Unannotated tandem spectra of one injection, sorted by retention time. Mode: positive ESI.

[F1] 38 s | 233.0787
         m/z     Relative
=========================
    233.0799         1.00
    231.1120         0.08
    167.9252         0.09
    147.0173         0.08
    145.0188         0.11
    143.9960         0.12
    125.9839         0.16
    124.0706         0.09
    115.0734         0.08
     84.9589         0.38

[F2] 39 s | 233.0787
         m/z     Relative
=========================
    233.0799         1.00
    197.0101         0.12
    186.1128         0.11
    181.0472         0.09
    162.9696         0.12
    144.9599         0.10
    125.9880         0.17
    118.0829         0.12
    113.9635         0.17
     84.9577         0.20

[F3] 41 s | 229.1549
         m/z     Relative
=========================
    229.1558         0.76
    180.9545         0.05
    150.0622         0.10
    149.0603         1.00
    142.0867         0.05
    135.0431         0.05
    128.9525         0.05
    124.0736         0.06
    105.0328         0.34
     84.9579         0.08

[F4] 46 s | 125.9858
         m/z     Relative
=========================
    120.9783         0.07
     98.9759         0.06
     97.9922         0.17
     97.0618         0.07
     84.9586         1.00
     84.0425         0.07
     84.0296         0.07
     82.0610         0.05
     81.0684         0.07
     76.9243         0.10

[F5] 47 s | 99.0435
         m/z     Relative
=========================
     99.0435         1.00
     86.9999         0.04
     82.0673         0.15

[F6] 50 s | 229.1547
         m/z     Relative
=========================
    229.1560         1.00
    219.0146         0.04
    211.0986         0.06
    204.9603         0.05
    201.0036         0.04
    149.0594         0.75
    142.0858         0.13
    115.0381         0.04
    107.0407         0.05
    105.0335         0.40

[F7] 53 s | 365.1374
         m/z     Relative
=========================
    365.1356         1.00
    299.1642         0.08
    273.0668         0.15
    246.8555         0.08
    245.1179         0.08
    174.9794         0.10
    173.0147         0.14
    160.9892         0.08
    159.1006         0.08
    144.9602         0.09

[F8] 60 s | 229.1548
         m/z     Relative
=========================
    229.1528         1.00
    211.0973         0.12
    209.0617         0.08
    161.0119         0.08
    150.0645         0.12
    149.0603         0.80
    142.0871         0.35
    123.0323         0.07
    105.0331         0.52
     84.9591         0.13

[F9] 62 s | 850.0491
         m/z     Relative
=========================
    808.9963         0.22
    808.0049         1.00
    655.9822         0.10
    635.9293         0.07
    383.9460         0.07
    359.9489         0.07
    320.9286         0.07
    245.9340         0.07
    228.9090         0.14
    227.9223         0.19

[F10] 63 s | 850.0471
         m/z     Relative
=========================
    850.0482         0.13
    810.0197         0.07
    809.0209         0.17
    808.0018         1.00
    807.9267         0.10
    543.9599         0.08
    435.9285         0.06
    246.9217         0.09
    228.9065         0.06
    227.9207         0.11

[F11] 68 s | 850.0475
         m/z     Relative
=========================
    850.0577         0.12
    810.0213         0.11
    809.0051         0.30
    808.0076         1.00
    675.9760         0.17
    599.4754         0.07
    339.9452         0.07
    234.9671         0.11
    227.9192         0.09
    155.9790         0.09

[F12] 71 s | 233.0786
         m/z     Relative
=========================
    233.0790         1.00
    208.9796         0.05
    162.9768         0.06
    162.0081         0.06
    145.0226         0.08
    126.0601         0.04
    125.9875         0.04
    100.0229         0.04
     84.9614         0.14
     84.0798         0.04

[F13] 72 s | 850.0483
         m/z     Relative
=========================
    850.0466         0.07
    809.0140         0.16
    808.9683         0.08
    808.0049         1.00
    675.9733         0.10
    635.9568         0.07
    288.3404         0.06
    254.9684         0.06
    245.9362         0.15
    212.9170         0.09

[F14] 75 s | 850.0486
         m/z     Relative
=========================
    850.0569         0.11
    809.0024         0.11
    808.0020         1.00
    675.9952         0.07
    248.9188         0.16
    245.9333         0.11
    236.9658         0.07
    228.9064         0.08
    215.9694         0.07
    175.9880         0.19

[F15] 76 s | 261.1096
         m/z     Relative
=========================
    261.1119         1.00
    246.1340         0.10
    244.1522         0.16
    242.1467         0.13
    178.9800         0.09
    161.0142         0.08
    149.9556         0.07
    116.0695         0.07
     96.0978         0.07
     86.0933         0.14

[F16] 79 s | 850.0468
         m/z     Relative
=========================
    808.9972         0.24
    808.0024         1.00
    676.9933         0.09
    675.9780         0.15
    248.9158         0.13
    246.9208         0.11
    245.9351         0.10
    228.9099         0.09
    227.9275         0.15
    165.9427         0.09

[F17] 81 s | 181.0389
         m/z     Relative
=========================
    181.0355         0.18
    159.9701         1.00
    141.9605         0.22
    123.0935         0.20
    122.0540         0.20
    113.9630         0.32
    106.0334         0.22
    100.9294         0.16
     97.9671         0.50
     84.9584         0.44

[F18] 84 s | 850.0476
         m/z     Relative
=========================
    850.0571         0.09
    809.0024         0.24
    808.0049         1.00
    675.9775         0.28
    563.9866         0.07
    319.9341         0.07
    299.9239         0.06
    246.9243         0.09
    245.9387         0.09
    236.9613         0.07

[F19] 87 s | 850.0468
         m/z     Relative
=========================
    850.0497         0.21
    809.0050         0.33
    808.0009         1.00
    675.9790         0.19
    592.0999         0.08
    523.9474         0.09
    299.9260         0.14
    232.8519         0.08
    228.9105         0.10
    175.9879         0.10

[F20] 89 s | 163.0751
         m/z     Relative
=========================
    163.0790         0.53
    148.0377         0.11
    144.0001         0.09
    137.0526         0.09
    134.9867         0.10
    105.0323         1.00
    102.9697         0.29
     99.9650         0.09
     84.9592         0.87
     77.0377         0.17

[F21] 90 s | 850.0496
         m/z     Relative
=========================
    850.0541         0.14
    809.0036         0.11
    808.0004         1.00
    675.9690         0.05
    613.6548         0.05
    523.9463         0.05
    246.9227         0.10
    245.9333         0.10
    236.9547         0.07
    234.9627         0.07

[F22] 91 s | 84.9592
         m/z     Relative
=========================
     85.0278         0.18
     84.9590         1.00
     84.0809         0.29

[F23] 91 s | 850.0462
         m/z     Relative
=========================
    850.0338         0.07
    809.0063         0.23
    807.9955         1.00
    807.9167         0.11
    675.9739         0.12
    563.9756         0.06
    431.9473         0.05
    245.9340         0.07
    225.9278         0.05
    210.9235         0.05

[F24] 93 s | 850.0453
         m/z     Relative
=========================
    809.0109         0.17
    808.0033         1.00
    675.9847         0.08
    359.9459         0.09
    319.9389         0.07
    246.9241         0.09
    245.9340         0.15
    225.9297         0.09
    207.9109         0.08
    164.9586         0.08

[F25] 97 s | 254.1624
         m/z     Relative
=========================
    254.1599         0.49
    195.1133         1.00
    167.1206         0.26
    167.0867         0.15
    163.0280         0.16
    149.8937         0.19
    147.0173         0.20
    142.9824         0.14
    105.0301         0.31
     91.0523         0.16

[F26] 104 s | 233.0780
         m/z     Relative
=========================
    233.0797         1.00
    214.1076         0.25
    208.9705         0.07
    196.1010         0.07
    181.0432         0.08
    162.9683         0.09
    143.9966         0.11
    131.9764         0.06
    105.0345         0.06
     84.9588         0.33

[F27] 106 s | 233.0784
         m/z     Relative
=========================
    233.0814         1.00
    214.1088         0.25
    196.0963         0.19
    193.0017         0.09
    163.0108         0.06
    162.0068         0.07
    161.0142         0.06
    143.9982         0.08
    125.9885         0.15
     84.9597         0.27

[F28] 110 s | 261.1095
         m/z     Relative
=========================
    244.1208         1.00
    226.1053         0.36
    203.0162         0.19
    196.0931         0.16
    180.1001         0.16
    116.0141         0.30
    109.0617         0.15
    102.0573         0.15
     98.9740         0.14
     81.0681         0.14

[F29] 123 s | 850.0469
         m/z     Relative
=========================
    850.0517         0.10
    809.0005         0.20
    807.9998         1.00
    675.9811         0.12
    566.0362         0.06
    488.8235         0.06
    431.9447         0.09
    319.9357         0.06
    300.9228         0.06
    245.9163         0.09

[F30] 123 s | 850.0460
         m/z     Relative
=========================
    850.0364         0.10
    809.0014         0.22
    808.0048         1.00
    675.9763         0.07
    655.9704         0.07
    299.9281         0.07
    245.9339         0.18
    228.9140         0.07
    227.9239         0.07
    212.9145         0.07

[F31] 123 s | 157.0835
         m/z     Relative
=========================
    157.0824         1.00
    133.9800         0.12
    129.0222         0.15
    116.9730         0.13
    114.0545         0.09
    111.9657         0.10
    106.9918         0.14

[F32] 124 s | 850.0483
         m/z     Relative
=========================
    850.0493         0.10
    808.9963         0.16
    807.9999         1.00
    695.9828         0.06
    675.9711         0.08
    248.9178         0.10
    228.9095         0.07
    227.9256         0.07
    212.9153         0.06
    175.9860         0.06

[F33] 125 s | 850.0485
         m/z     Relative
=========================
    850.0473         0.11
    808.9879         0.15
    807.9974         1.00
    672.6223         0.06
    563.9687         0.07
    281.9948         0.07
    245.9328         0.13
    232.9220         0.08
    228.9048         0.07
    227.9315         0.07

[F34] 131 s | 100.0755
         m/z     Relative
=========================
    100.0760         1.00
     82.0668         0.22

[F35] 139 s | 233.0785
         m/z     Relative
=========================
    233.0813         1.00
    215.0214         0.17
    214.1133         0.17
    196.0960         0.16
    145.0108         0.10
    144.9586         0.12
    144.0010         0.15
    120.9828         0.12
    113.9633         0.10
     84.9594         0.33

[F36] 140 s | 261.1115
         m/z     Relative
=========================
    261.1102         1.00
    218.0709         0.13
    197.0728         0.14
    187.0015         0.14
    179.0045         0.11
    153.0993         0.11
    152.9316         0.14
    109.9792         0.12
    105.0322         0.26
     75.0275         0.16

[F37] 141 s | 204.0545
         m/z     Relative
=========================
    188.9145         0.08
    181.0448         0.08
    158.0570         0.09
    149.9617         0.09
    118.9412         0.18
    111.0813         0.10
    105.0326         0.16
     97.0709         0.11
     85.0659         0.10
     84.9593         1.00

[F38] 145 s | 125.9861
         m/z     Relative
=========================
    116.9636         0.06
    113.0282         0.11
    110.9761         0.07
    110.0210         0.09
    109.0268         0.06
    106.9395         0.14
    102.9711         0.07
     99.0016         0.09
     98.0622         0.08
     84.9589         1.00

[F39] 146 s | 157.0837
         m/z     Relative
=========================
    157.0838         1.00
    146.9470         0.07
    142.9839         0.07
    139.0580         0.06
    133.1047         0.07
    124.9920         0.07
    112.0720         0.16
     99.0159         0.10
     98.9400         0.06
     97.0627         0.06

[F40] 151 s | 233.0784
         m/z     Relative
=========================
    233.0788         1.00
    216.1351         0.15
    207.0634         0.14
    196.0957         0.15
    185.0517         0.13
    121.0627         0.24
    110.0943         0.21
     95.0591         0.19
     86.0956         0.21
     84.0773         0.12

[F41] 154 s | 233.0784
         m/z     Relative
=========================
    233.0811         1.00
    216.1242         0.12
    214.1419         0.17
    198.1481         0.12
    148.0838         0.17
    135.0858         0.11
    107.0693         0.11
     96.0829         0.11
     86.0950         0.12
     84.9587         0.16

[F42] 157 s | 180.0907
         m/z     Relative
=========================
    180.0905         0.81
    171.0861         1.00
    162.0841         0.06
    144.0621         0.04
    137.0282         0.05
    125.0971         0.14
    118.0462         0.10
    107.0848         0.08
     97.1002         0.04
     84.0826         0.04

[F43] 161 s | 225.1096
         m/z     Relative
=========================
    225.1098         1.00
    207.1420         0.07
    189.1264         0.05
    166.1208         0.07
    151.1227         0.06
    123.0907         0.08
    122.0847         0.06
    119.0848         0.06
    109.0653         0.07
    105.0709         0.07

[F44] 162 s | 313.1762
         m/z     Relative
=========================
    313.1760         1.00
    311.1989         0.07
    295.1706         0.07
    269.1517         0.12
    251.1404         0.44
    233.1287         0.17
    223.1428         0.09
    177.1382         0.10
    149.0596         0.60
    105.0324         0.10

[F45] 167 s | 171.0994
         m/z     Relative
=========================
    171.0994         1.00
    156.0727         0.04
    153.0885         0.04
    150.0180         0.05
    147.0678         0.06
    143.1040         0.06
    125.0952         0.06
     99.0444         0.04
     95.0498         0.05
     81.0704         0.05

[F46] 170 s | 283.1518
         m/z     Relative
=========================
    283.1522         0.47
    281.1402         0.05
    265.1419         0.12
    240.1593         0.14
    172.0607         1.00
    144.0650         0.28
    142.0819         0.05
    128.0711         0.06
    126.0552         0.05
     99.0418         0.05

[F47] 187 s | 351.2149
         m/z     Relative
=========================
    351.2161         1.00
    349.2013         0.09
    349.1669         0.06
    335.2285         0.07
    334.2031         0.06
    271.1999         0.05
    271.0576         0.05
    249.1965         0.07
    221.1629         0.06
     91.0526         0.05

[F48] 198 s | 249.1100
         m/z     Relative
=========================
    249.1108         1.00
    233.1991         0.06
    222.0841         0.05
    169.1320         0.05
    154.1221         0.10
    124.0599         0.05
    121.0636         0.05
    105.0698         0.06
     95.0857         0.06
     93.0702         0.05

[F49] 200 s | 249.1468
         m/z     Relative
=========================
    249.1456         1.00
    200.0882         0.15
    191.1071         0.16
    187.1042         0.12
    181.1227         0.12
    172.0706         0.17
    154.1213         0.20
    121.0671         0.12
    108.0821         0.11
    107.0866         0.15

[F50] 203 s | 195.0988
         m/z     Relative
=========================
    195.1013         1.00
    150.9808         0.18
    144.0322         0.21
    137.0966         0.19
    136.0397         0.18
    135.0377         0.30
    133.0992         0.20
    124.0735         0.18
    105.0311         0.21
     97.0813         0.19

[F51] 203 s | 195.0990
         m/z     Relative
=========================
    195.0971         1.00
    147.1263         0.18
    133.1015         0.15
    119.0671         0.16
    114.0231         0.15
    105.0330         0.15
     99.0801         0.15
     99.0401         0.15
     95.0476         0.14
     85.0287         0.14

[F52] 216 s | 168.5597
         m/z     Relative
=========================
    166.9965         0.06
    166.0545         0.11
    157.0549         0.06
    133.0175         0.11
    129.0245         0.07
    121.0992         0.06
    117.0937         0.05
    115.0069         0.08
    105.0331         1.00
     77.0362         0.05

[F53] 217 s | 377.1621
         m/z     Relative
=========================
    295.0850         0.06
    259.1035         0.05
    258.1015         1.00
    215.0244         0.10
    197.0840         0.11
    197.0134         0.09
    180.0049         0.03
    179.0015         0.15
    160.9899         0.11
    105.0318         0.04

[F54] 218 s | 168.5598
         m/z     Relative
=========================
    157.0542         0.23
    155.0620         0.34
    151.0720         0.09
    146.0576         0.09
    128.9940         0.07
    126.0506         0.07
    105.0328         1.00
     85.0263         0.06
     84.9600         0.12
     81.0713         0.05

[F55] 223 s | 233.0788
         m/z     Relative
=========================
    233.0796         1.00
    217.1446         0.11
    200.1743         0.08
    192.1700         0.08
    187.0311         0.07
    160.9929         0.07
    143.0324         0.07
    136.1150         0.08
    125.0942         0.08
     84.9602         0.07

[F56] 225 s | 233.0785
         m/z     Relative
=========================
    233.0799         1.00
    219.0964         0.08
    207.2098         0.07
    189.0905         0.07
    182.0748         0.09
    176.0856         0.08
    175.0606         0.08
    167.0746         0.09
    145.0902         0.07
    114.9838         0.07

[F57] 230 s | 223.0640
         m/z     Relative
=========================
    223.0617         0.83
    211.0106         0.20
    210.0151         0.14
    209.0119         0.31
    208.0357         0.11
    207.0338         1.00
    190.9992         0.35
    180.9797         0.12
    143.1038         0.18
    118.9983         0.24

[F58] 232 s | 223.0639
         m/z     Relative
=========================
    223.0672         0.60
    210.0096         0.33
    209.0079         0.75
    207.0350         0.40
    204.1047         0.35
    190.9979         1.00
    164.1439         0.33
    134.0986         0.33
    107.0844         0.36
     95.0471         0.37

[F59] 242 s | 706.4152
         m/z     Relative
=========================
    706.4202         1.00
    455.2400         0.11
    290.1553         0.12
    273.1254         0.15
    245.1320         0.11
    229.1271         0.10
    224.2007         0.11
    146.0583         0.17
    136.0739         0.13
     84.0800         0.16

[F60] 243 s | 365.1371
         m/z     Relative
=========================
    365.1379         1.00
    346.2856         0.06
    259.1217         0.06
    255.1004         0.06
    252.2354         0.06
    197.1286         0.07
    164.0778         0.07
    133.1030         0.10
    121.0681         0.13
     83.0841         0.07

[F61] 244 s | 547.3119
         m/z     Relative
=========================
    545.3541         0.37
    529.3060         0.47
    373.2260         0.43
    369.2319         0.41
    337.1085         0.47
    245.1382         0.43
    227.1282         0.63
    162.1124         1.00
     97.0993         0.58
     83.0848         0.50

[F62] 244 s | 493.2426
         m/z     Relative
=========================
    493.2417         1.00
    491.3597         0.08
    491.3023         0.11
    490.3446         0.11
    443.2634         0.07
    161.0950         0.08
    115.0527         0.08
    107.0846         0.08
    101.0557         0.08
     93.0726         0.09

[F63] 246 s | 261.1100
         m/z     Relative
=========================
    230.1232         0.49
    183.1016         0.46
    181.0839         0.52
    181.0598         0.62
    171.0439         0.70
    159.9799         0.46
    132.0835         0.46
    121.0976         0.48
    121.0634         1.00
     79.0420         0.49

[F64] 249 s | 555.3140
         m/z     Relative
=========================
    555.3127         1.00
    553.3425         0.06
    553.2707         0.06
    245.1380         0.07
    227.1336         0.07
    211.1010         0.06
    209.1543         0.06
    125.0957         0.08
     83.0858         0.08
     81.0694         0.08

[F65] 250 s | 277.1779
         m/z     Relative
=========================
    277.1796         1.00
    240.0922         0.10
    239.2019         0.10
    205.1230         0.11
    178.0532         0.11
    125.0974         0.12
    125.0575         0.11
    107.0841         0.13
    105.0315         0.10
     93.0712         0.22

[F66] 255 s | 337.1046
         m/z     Relative
=========================
    337.1048         1.00
    335.2183         0.12
    335.1841         0.05
    294.2039         0.04
    263.1681         0.04
    238.1049         0.03
    183.1234         0.04
    130.0672         0.07
    127.0796         0.04
     98.9844         0.05

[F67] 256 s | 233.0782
         m/z     Relative
=========================
    233.0763         1.00
    223.1318         0.13
    209.0643         0.17
    191.1108         0.15
    162.0389         0.22
    136.9282         0.12
    128.0639         0.12
    114.0135         0.13
     98.9729         0.16
     93.0707         0.12

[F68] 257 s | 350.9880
         m/z     Relative
=========================
    350.9874         1.00
    349.2848         0.54
    349.1990         0.63
    274.9808         0.52
    272.9808         0.87
    247.1704         0.60
    182.1530         0.66
    134.0961         0.92
    123.0421         0.81
    109.0648         0.55

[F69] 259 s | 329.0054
         m/z     Relative
=========================
    275.1997         0.03
    176.9885         0.05
    175.9970         0.04
    174.9928         0.15
    149.0595         0.13
    127.1137         0.03
    116.9945         0.03
     98.9834         1.00
     95.0852         0.03
     93.0703         0.04

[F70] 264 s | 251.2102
         m/z     Relative
=========================
    251.2120         1.00
    233.1878         0.05
    209.1967         0.07
    192.1837         0.06
    165.0457         0.07
    135.1155         0.06
    134.0934         0.08
    122.0991         0.19
    119.0819         0.09
    114.0906         0.17

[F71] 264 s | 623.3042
         m/z     Relative
=========================
    623.3046         1.00
    621.3991         0.08
    558.0207         0.06
    540.0110         0.06
    435.2007         0.07
    413.9770         0.06
    274.9257         0.06
    269.9387         0.08
    247.9336         0.06
    209.0788         0.10

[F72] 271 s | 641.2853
         m/z     Relative
=========================
    641.2864         1.00
    453.1785         0.11
    283.0856         0.06
    263.0794         0.30
    245.0703         0.44
    227.1282         0.36
    227.0599         0.31
    209.0485         0.17
    171.0313         0.06
    125.0976         0.07

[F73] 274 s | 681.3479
         m/z     Relative
=========================
    681.3479         1.00
    679.4573         0.14
    679.3983         0.09
    493.2412         0.20
    366.1439         0.09
    365.1360         0.34
    337.1027         0.29
    335.2217         0.09
    211.0936         0.13
    184.0746         0.13

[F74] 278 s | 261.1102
         m/z     Relative
=========================
    261.1115         1.00
    253.1176         0.11
    189.1166         0.11
    163.0983         0.10
    159.9744         0.14
    141.9602         0.09
    122.0837         0.13
    109.1025         0.18
     95.0851         0.12
     93.0711         0.10

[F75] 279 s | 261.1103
         m/z     Relative
=========================
    259.1682         0.79
    242.1893         0.73
    227.0680         0.69
    202.1145         0.85
    142.0791         0.77
    137.0560         1.00
     95.0877         0.94
     85.0304         0.96
     84.9577         0.79
     82.0632         0.90

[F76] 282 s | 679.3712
         m/z     Relative
=========================
    428.1837         0.33
    366.1414         0.17
    365.2232         0.09
    365.1367         1.00
    363.2109         0.13
    338.1115         0.20
    337.1035         0.45
    247.1072         0.33
    224.2004         0.10
    146.0600         0.36

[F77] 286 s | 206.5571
         m/z     Relative
=========================
    198.0171         0.06
    197.0119         0.26
    195.0448         0.07
    178.9987         0.22
    160.9919         0.09
    153.0929         0.08
    106.0387         0.23
    105.0336         1.00
     85.0296         0.05
     77.0391         0.20

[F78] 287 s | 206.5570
         m/z     Relative
=========================
    204.0542         0.05
    197.0733         0.04
    197.0143         0.21
    195.0477         0.08
    179.0017         0.15
    160.9899         0.09
    116.9991         0.05
    105.0331         1.00
     95.0480         0.05
     77.0379         0.09

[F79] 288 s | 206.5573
         m/z     Relative
=========================
    197.0110         0.12
    179.0016         0.28
    176.9965         0.04
    160.9919         0.19
    137.0934         0.04
    106.0371         0.15
    105.0335         1.00
     84.0812         0.06
     81.0310         0.05
     77.0379         0.07

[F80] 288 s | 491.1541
         m/z     Relative
=========================
    475.1070         0.03
    336.0889         0.03
    335.0996         0.09
    334.0961         1.00
    197.0123         0.05
    179.0010         0.05
    160.9907         0.08
    149.0600         0.15
    105.0329         0.15
     77.0368         0.03

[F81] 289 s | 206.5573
         m/z     Relative
=========================
    204.0576         0.06
    197.0095         0.12
    196.1313         0.04
    179.0018         0.05
    173.1022         0.05
    160.9872         0.09
    150.9848         0.05
    106.0366         0.07
    105.0338         1.00
     77.0398         0.08

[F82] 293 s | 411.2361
         m/z     Relative
=========================
    411.2372         1.00
    337.2630         0.05
    249.1833         0.05
    158.0912         0.05
    127.1111         0.04
    116.0697         0.06
    107.0840         0.11
     99.0438         0.06
     93.0682         0.05
     91.0519         0.05

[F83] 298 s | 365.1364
         m/z     Relative
=========================
    365.1391         1.00
    363.2412         0.08
    363.2055         0.05
    324.6577         0.05
    247.1410         0.06
    237.1326         0.05
    149.1379         0.07
    135.0799         0.10
    121.0784         0.06
     83.0411         0.05

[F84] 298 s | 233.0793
         m/z     Relative
=========================
    233.0814         1.00
    211.1113         0.11
    209.1139         0.11
    175.1473         0.12
    155.1073         0.12
    150.1269         0.13
    128.9794         0.11
    120.0522         0.14
    105.0349         0.12
     91.0543         0.14

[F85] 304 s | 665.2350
         m/z     Relative
=========================
    663.4488         0.06
    662.3958         0.06
    352.1247         0.17
    351.1208         1.00
    349.2038         0.05
    338.1058         0.09
    337.1049         0.65
    267.1460         0.06
    209.0780         0.06
    159.1164         0.06

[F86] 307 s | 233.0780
         m/z     Relative
=========================
    233.0807         1.00
    201.1279         0.16
    192.9977         0.14
    174.0908         0.12
    173.1486         0.13
    160.9982         0.16
    124.9933         0.15
    123.0084         0.14
    121.0621         0.13
    119.0514         0.23

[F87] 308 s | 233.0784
         m/z     Relative
=========================
    233.0818         1.00
    217.1232         0.13
    214.9978         0.13
    202.9589         0.12
    202.1069         0.16
    144.1008         0.14
    135.1189         0.14
    125.9846         0.11
    105.0340         0.38
     81.0656         0.11

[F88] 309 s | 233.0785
         m/z     Relative
=========================
    233.0804         1.00
    217.1918         0.08
    216.1292         0.09
    206.0442         0.08
    160.9973         0.11
    156.0934         0.08
    145.0645         0.08
    117.0689         0.11
    107.0803         0.12
     81.0687         0.08

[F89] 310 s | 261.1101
         m/z     Relative
=========================
    261.1110         1.00
    246.0798         0.12
    215.0614         0.10
    199.0601         0.11
    165.0866         0.11
    150.0880         0.10
    125.0951         0.10
    115.0701         0.09
    106.9774         0.11
     79.0560         0.10

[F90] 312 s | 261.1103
         m/z     Relative
=========================
    261.1077         1.00
    251.1616         0.15
    209.1200         0.08
    179.1012         0.09
    158.9840         0.10
    157.0888         0.10
    144.1078         0.07
    105.0341         0.07
     95.0538         0.07
     83.0851         0.10

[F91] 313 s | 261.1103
         m/z     Relative
=========================
    261.1138         1.00
    228.9782         0.11
    215.0279         0.09
    203.0471         0.09
    202.9746         0.08
    197.0074         0.07
    183.1377         0.10
    162.0053         0.08
    123.0807         0.09
     93.0677         0.12

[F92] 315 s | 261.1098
         m/z     Relative
=========================
    261.1109         1.00
    243.0684         0.17
    189.0402         0.17
    169.0061         0.18
    161.0616         0.18
    158.0901         0.17
    142.0650         0.18
    131.0019         0.16
    124.1236         0.23
     98.9735         0.17

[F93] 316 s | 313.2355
         m/z     Relative
=========================
    313.2353         0.86
    277.2194         0.03
    171.0324         0.03
    150.0627         0.10
    149.0591         1.00
    129.0903         0.03
    105.0340         0.17
    100.0758         0.04
     93.0711         0.05
     91.0540         0.04

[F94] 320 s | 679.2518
         m/z     Relative
=========================
    367.1402         0.02
    366.1385         0.14
    365.1368         0.54
    339.1073         0.02
    338.1088         0.19
    337.1051         1.00

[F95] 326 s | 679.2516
         m/z     Relative
=========================
    676.3159         0.04
    369.1917         0.04
    366.1379         0.16
    365.1375         1.00
    355.2175         0.04
    338.1081         0.10
    337.2041         0.12
    337.1054         0.60
    335.2173         0.04
    319.1925         0.05

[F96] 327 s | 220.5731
         m/z     Relative
=========================
    218.0725         0.07
    215.0234         0.32
    197.0102         0.06
    179.0029         0.22
    160.9938         0.13
    148.9802         0.04
    117.0013         0.08
    106.0371         0.16
    105.0331         1.00
     95.0489         0.06

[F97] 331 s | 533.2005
         m/z     Relative
=========================
    503.1395         0.15
    363.1319         0.11
    362.1273         1.00
    301.1076         0.18
    215.0232         0.06
    197.0112         0.08
    179.0008         0.09
    163.0750         0.36
    160.9911         0.11
    105.0328         0.45

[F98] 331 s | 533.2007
         m/z     Relative
=========================
    503.1388         0.13
    399.1113         0.07
    363.1313         0.07
    362.1277         1.00
    301.1081         0.17
    197.0118         0.10
    179.0017         0.10
    163.0753         0.30
    160.9906         0.11
    105.0331         0.50

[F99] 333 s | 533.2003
         m/z     Relative
=========================
    521.1473         0.06
    503.1383         0.12
    363.1324         0.08
    362.1276         1.00
    301.1091         0.20
    197.0125         0.04
    179.0024         0.03
    163.0753         0.28
    160.9905         0.05
    105.0335         0.19

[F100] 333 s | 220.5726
         m/z     Relative
=========================
    216.0301         0.04
    215.0228         0.32
    197.0098         0.05
    179.0014         0.24
    163.0750         0.22
    161.9968         0.06
    160.9889         0.13
    106.0360         0.07
    105.0332         1.00
     77.0379         0.23

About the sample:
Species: Homo sapiens
Acquired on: maXis
Study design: Fecal metabolomics of infants sampled at two time points, with some infants classed by rotavirus vaccine response. The design allows comparison of time points and of responders versus non-responders.
Sample: material: stool; recent antibiotic use: <6 months; extract: ethanol extraction
Project: CMI - UVA Fecal Metabolomics 10.11.2018
